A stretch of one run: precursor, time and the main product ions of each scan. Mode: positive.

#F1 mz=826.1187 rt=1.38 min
146.058,5% | 170.061,5% | 188.070,54% | 189.075,8% | 205.098,8% | 539.874,5% | 556.457,5% | 622.027,100% | 623.034,18% | 701.206,5%

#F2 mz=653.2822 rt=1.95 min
164.071,23% | 166.086,10% | 311.140,66% | 312.144,25% | 337.117,26% | 338.125,16% | 339.132,9% | 452.217,100% | 453.220,31% | 478.196,13%

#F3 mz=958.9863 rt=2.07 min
216.099,10% | 228.134,16% | 234.122,9% | 246.144,15% | 295.140,17% | 313.150,22% | 333.177,15% | 430.229,100% | 431.230,20% | 543.310,11%

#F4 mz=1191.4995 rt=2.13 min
337.252,13% | 462.267,100% | 463.270,35% | 480.276,75% | 481.280,22% | 498.286,58% | 499.291,17% | 516.296,16% | 1013.578,14% | 1031.588,16%

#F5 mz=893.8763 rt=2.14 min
126.022,7% | 319.241,7% | 337.252,31% | 462.267,100% | 463.268,33% | 464.265,11% | 480.276,56% | 481.280,13% | 498.286,29% | 499.292,9%

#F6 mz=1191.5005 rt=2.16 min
337.253,13% | 462.266,100% | 463.270,37% | 480.277,61% | 481.280,20% | 498.289,65% | 499.289,17% | 516.296,14% | 1013.573,14% | 1031.587,12%

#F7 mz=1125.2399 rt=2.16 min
262.120,32% | 313.151,54% | 375.201,32% | 412.220,36% | 462.263,39% | 669.322,27% | 886.457,100% | 887.453,67% | 888.457,36% | 943.498,30%

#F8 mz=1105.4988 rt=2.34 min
169.076,100% | 301.155,26% | 580.238,22% | 788.323,22% | 902.384,28% | 928.393,22% | 930.373,20% | 946.404,21% | 1088.494,23% | 1105.493,26%

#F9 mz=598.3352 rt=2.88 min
120.079,4% | 161.131,4% | 162.056,100% | 163.058,7% | 190.051,37% | 191.055,6% | 208.060,37% | 217.161,5% | 337.252,8% | 355.260,5%

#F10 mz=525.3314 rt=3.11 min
166.088,9% | 168.100,10% | 217.159,46% | 235.170,19% | 269.164,5% | 291.171,7% | 293.188,11% | 344.183,9% | 400.247,100% | 401.250,25%

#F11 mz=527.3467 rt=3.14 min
108.078,8% | 168.102,52% | 169.107,7% | 184.077,8% | 217.159,100% | 218.163,25% | 235.169,69% | 236.175,7% | 293.186,26% | 400.250,10%

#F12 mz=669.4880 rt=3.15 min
125.102,1% | 184.076,2% | 201.169,2% | 332.719,2% | 335.221,2% | 337.229,2% | 355.245,2% | 365.185,2% | 667.484,3% | 669.490,100%

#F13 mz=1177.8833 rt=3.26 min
184.077,18% | 357.278,100% | 358.284,26% | 375.287,16% | 555.330,9% | 670.490,8% | 691.485,7% | 782.551,9% | 788.506,7% | 1066.257,7%

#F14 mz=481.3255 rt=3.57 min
149.095,9% | 184.071,9% | 185.137,7% | 239.179,6% | 253.106,8% | 308.294,48% | 411.330,6% | 463.286,13% | 479.313,38% | 481.328,100%

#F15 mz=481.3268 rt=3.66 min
155.013,8% | 165.092,9% | 194.167,6% | 203.183,6% | 229.064,6% | 308.298,7% | 333.236,7% | 461.276,8% | 479.323,8% | 481.327,100%

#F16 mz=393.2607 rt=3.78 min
123.044,10% | 149.022,13% | 158.155,10% | 163.117,11% | 165.060,10% | 190.019,14% | 320.294,12% | 325.203,11% | 333.664,10% | 393.261,100%

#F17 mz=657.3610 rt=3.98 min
98.985,66% | 109.029,28% | 155.009,29% | 173.020,56% | 183.005,24% | 207.006,100% | 225.014,23% | 243.027,36% | 281.042,28% | 317.063,26%

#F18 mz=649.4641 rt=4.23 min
165.094,4% | 184.071,4% | 235.110,5% | 335.220,12% | 336.225,6% | 337.235,9% | 339.161,3% | 413.135,3% | 647.285,4% | 649.465,100%

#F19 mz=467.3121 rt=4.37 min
149.096,5% | 168.861,4% | 181.028,4% | 184.074,8% | 294.310,6% | 312.319,5% | 317.243,14% | 318.249,6% | 464.297,5% | 467.312,100%

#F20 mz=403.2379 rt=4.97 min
174.092,49% | 188.108,100% | 202.124,40% | 213.115,38% | 228.139,62% | 345.160,21% | 373.190,88% | 387.206,22% | 388.212,25% | 403.237,44%

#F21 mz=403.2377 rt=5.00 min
174.092,39% | 188.107,100% | 202.123,43% | 213.115,61% | 228.137,80% | 333.161,31% | 347.175,30% | 373.191,82% | 388.213,33% | 403.236,41%

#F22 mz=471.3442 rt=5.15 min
152.079,6% | 173.135,6% | 187.149,7% | 311.291,8% | 321.277,9% | 322.284,6% | 368.351,7% | 456.268,6% | 469.446,5% | 471.343,100%

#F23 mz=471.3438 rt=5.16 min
152.082,4% | 184.077,6% | 311.298,6% | 312.303,6% | 313.298,5% | 321.277,17% | 328.315,5% | 368.356,12% | 369.352,8% | 471.342,100%

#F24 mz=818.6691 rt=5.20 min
184.073,100% | 264.275,15% | 265.256,22% | 282.278,57% | 300.287,29% | 356.347,15% | 638.607,54% | 639.607,34% | 656.613,27% | 657.623,22%

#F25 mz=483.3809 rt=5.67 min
84.089,7% | 159.095,6% | 201.123,8% | 213.160,6% | 224.065,7% | 245.123,6% | 319.248,6% | 464.356,6% | 481.366,8% | 483.380,100%

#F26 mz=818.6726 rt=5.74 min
184.074,100% | 185.076,12% | 264.268,24% | 265.255,13% | 282.277,44% | 284.000,14% | 300.289,24% | 356.352,14% | 638.608,41% | 639.613,30%

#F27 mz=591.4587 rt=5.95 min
138.057,3% | 184.075,3% | 186.113,3% | 236.241,3% | 270.722,3% | 293.208,22% | 321.239,22% | 322.239,7% | 533.262,3% | 591.458,100%

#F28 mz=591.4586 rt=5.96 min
293.210,37% | 294.209,4% | 295.210,4% | 311.282,4% | 321.179,4% | 321.238,24% | 322.240,9% | 340.299,4% | 564.255,4% | 591.458,100%

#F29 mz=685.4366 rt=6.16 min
111.121,12% | 143.090,9% | 184.073,36% | 186.067,9% | 187.153,9% | 321.236,10% | 411.207,9% | 434.301,9% | 553.336,10% | 685.434,100%

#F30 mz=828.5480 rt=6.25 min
146.983,70% | 184.075,100% | 340.244,17% | 645.486,50% | 646.489,33% | 647.495,20% | 648.502,18% | 769.482,25% | 771.482,20% | 828.539,52%

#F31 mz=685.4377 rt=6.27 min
86.101,7% | 119.089,8% | 179.184,6% | 184.076,30% | 215.146,7% | 312.228,7% | 354.191,6% | 564.293,7% | 627.436,9% | 685.433,100%

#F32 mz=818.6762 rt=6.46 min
97.102,12% | 184.073,100% | 185.078,15% | 282.278,31% | 300.289,21% | 301.292,13% | 638.532,13% | 638.602,32% | 639.611,23% | 656.619,19%

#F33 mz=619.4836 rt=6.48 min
290.928,15% | 331.955,13% | 393.973,19% | 413.979,18% | 455.985,20% | 475.994,24% | 477.988,37% | 540.005,100% | 558.015,30% | 619.486,16%

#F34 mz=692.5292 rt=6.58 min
98.984,10% | 106.060,9% | 162.144,8% | 184.073,100% | 185.078,13% | 196.079,9% | 198.997,8% | 331.159,10% | 377.197,9% | 690.489,8%

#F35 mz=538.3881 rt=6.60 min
217.151,20% | 228.139,17% | 230.154,18% | 258.185,56% | 286.216,44% | 287.222,18% | 300.295,16% | 372.253,27% | 400.285,100% | 401.288,25%

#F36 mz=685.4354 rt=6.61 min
107.086,5% | 121.103,6% | 252.251,5% | 282.280,8% | 349.185,6% | 553.334,7% | 557.327,6% | 609.394,8% | 610.397,5% | 685.436,100%

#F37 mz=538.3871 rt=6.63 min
202.123,9% | 228.136,16% | 243.160,8% | 247.122,8% | 258.185,100% | 259.186,22% | 372.254,24% | 373.255,8% | 400.284,60% | 401.285,17%

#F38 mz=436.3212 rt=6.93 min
188.108,12% | 217.145,17% | 308.171,11% | 324.197,13% | 336.194,37% | 337.199,10% | 364.227,100% | 365.229,25% | 380.257,52% | 436.320,25%

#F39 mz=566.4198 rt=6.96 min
217.148,6% | 228.140,9% | 230.156,6% | 282.276,6% | 286.217,100% | 287.219,27% | 300.289,8% | 382.276,6% | 400.284,57% | 401.286,17%

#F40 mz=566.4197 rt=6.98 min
217.147,9% | 228.137,9% | 230.154,9% | 264.277,5% | 282.278,6% | 286.217,100% | 287.220,21% | 300.290,7% | 400.284,66% | 401.288,27%

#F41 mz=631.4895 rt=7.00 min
107.051,10% | 264.271,13% | 282.279,12% | 301.296,17% | 321.239,57% | 322.242,29% | 333.239,100% | 334.244,43% | 335.230,13% | 631.488,59%

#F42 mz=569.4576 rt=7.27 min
164.922,7% | 203.143,8% | 219.174,100% | 220.179,13% | 221.184,5% | 264.268,14% | 265.271,7% | 282.278,7% | 292.303,8% | 312.323,6%

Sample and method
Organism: Mus musculus
Instrument: impact
Material: feces
Genotype: ApoE knockout
Study: ApoE-Knockout Mice Hypoxia Antibiotics
MassIVE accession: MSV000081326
